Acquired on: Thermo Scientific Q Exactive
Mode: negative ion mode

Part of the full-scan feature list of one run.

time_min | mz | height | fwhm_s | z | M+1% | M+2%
11.63 | 156.998 | 5.5e4 | 10 | - | - | -
11.63 | 141.035 | 1.5e4 | 14 | - | - | -
11.65 | 155.064 | 1.5e4 | 16 | - | - | -
11.70 | 182.922 | 1.7e4 | 3 | - | - | -
11.71 | 225.995 | 1.6e4 | 84 | - | - | -
11.73 | 140.964 | 9.3e4 | 6 | - | - | -
11.73 | 390.294 | 1.4e4 | 66 | - | - | -
11.74 | 182.921 | 1.7e4 | 3 | - | - | -
11.75 | 315.145 | 1.5e4 | 82 | - | - | -
11.76 | 121.039 | 3.4e4 | 6 | - | - | -
11.76 | 136.863 | 2.6e4 | 18 | - | - | -
11.76 | 124.052 | 1.5e4 | 60 | - | - | -
11.76 | 74.033 | 1.4e4 | 102 | - | - | -
11.77 | 136.892 | 1.4e4 | 35 | - | - | -
11.78 | 118.994 | 4.9e4 | 14 | - | - | -
11.78 | 121.074 | 3.9e4 | 8 | - | - | -
11.78 | 106.025 | 1.5e4 | 9 | - | - | -
11.80 | 182.921 | 1.9e4 | 4 | - | - | -
11.81 | 83.050 | 1.6e4 | 40 | - | - | -
11.82 | 157.872 | 1.6e4 | 18 | - | - | -
11.83 | 156.998 | 5.9e4 | 21 | - | - | -
11.85 | 197.014 | 1.6e4 | 37 | - | - | -
11.86 | 182.922 | 1.7e4 | 8 | - | - | -
11.86 | 159.030 | 1.5e4 | 18 | - | - | -
11.87 | 136.863 | 2.4e4 | 8 | - | - | -
11.91 | 198.954 | 4.4e4 | 425 | - | - | -
11.92 | 307.140 | 1.5e4 | 32 | - | - | -
11.93 | 122.025 | 4.0e4 | 160 | - | - | -
11.93 | 182.922 | 1.7e4 | 6 | - | - | -
11.95 | 180.067 | 1.5e4 | 159 | - | - | -
11.97 | 105.955 | 4.2e4 | 16 | - | - | -
12.01 | 155.874 | 4.3e4 | 184 | - | - | -
12.02 | 136.863 | 2.9e4 | 11 | - | - | -
12.03 | 148.906 | 4.5e4 | 13 | - | - | -
12.03 | 154.941 | 1.5e4 | 9 | - | - | -
12.03 | 109.030 | 1.5e4 | 64 | - | - | -
12.06 | 182.921 | 1.8e4 | 15 | - | - | -
12.11 | 253.145 | 1.5e4 | 36 | - | - | -
12.12 | 105.955 | 4.3e4 | 11 | - | - | -
12.17 | 136.863 | 3.2e4 | 8 | - | - | -
